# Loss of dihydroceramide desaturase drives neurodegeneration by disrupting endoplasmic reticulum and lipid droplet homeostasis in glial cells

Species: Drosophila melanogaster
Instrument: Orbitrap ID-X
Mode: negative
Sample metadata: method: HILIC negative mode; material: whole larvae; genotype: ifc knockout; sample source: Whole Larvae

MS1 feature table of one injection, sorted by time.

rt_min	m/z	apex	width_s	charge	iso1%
15.54	94.981	1.9e5	11	-	-
15.56	76.970	1.3e4	11	-	-
15.58	101.024	2.0e4	6	-	-
15.59	141.021	2.1e4	2	-	-
15.60	91.030	2.7e4	4	-	-
15.61	103.040	2.6e4	3	-	-
15.61	134.047	1.9e4	15	-	-
15.64	96.960	1.4e4	15	-	-
15.64	76.970	1.3e4	10	-	-
15.66	100.986	2.7e4	4	-	-
15.66	157.052	1.8e4	20	-	-
15.67	82.030	2.2e4	10	-	-
15.67	101.024	1.9e4	4	-	-
15.67	121.041	1.7e4	9	-	-
15.68	94.993	6.0e4	3	-	-
15.69	135.045	3.3e4	3	-	-
15.69	119.025	2.5e4	4	-	-
15.70	89.025	5.9e4	3	-	-
15.70	90.010	2.7e4	11	-	-
15.71	156.946	1.9e5	4	-	-
15.71	103.040	2.8e4	11	-	-
15.71	141.021	2.2e4	15	-	-
15.74	196.939	2.7e4	3	-	-
15.76	94.981	1.8e5	4	-	-
15.76	90.010	2.8e4	4	-	-
15.77	196.939	2.6e4	6	-	-
15.81	156.946	1.9e5	3	-	-
15.81	74.025	2.9e4	5	-	-
15.81	112.986	1.9e4	8	-	-
15.83	91.030	3.0e4	12	-	-
15.83	90.010	2.7e4	4	-	-
15.84	91.022	1.4e5	4	-	-
15.84	87.009	1.8e4	10	-	-
15.85	156.946	1.9e5	6	-	-
15.85	178.051	8.4e4	7	-	-
15.87	90.010	2.7e4	3	-	-
15.89	101.024	2.2e4	12	-	-
15.89	96.960	1.3e4	4	-	-
15.91	90.010	3.1e4	3	-	-
15.92	91.022	1.4e5	5	-	-
15.94	74.025	2.7e4	10	-	-
15.94	82.030	2.0e4	5	-	-
15.95	135.045	2.9e4	5	-	-
15.95	112.986	1.9e4	6	-	-
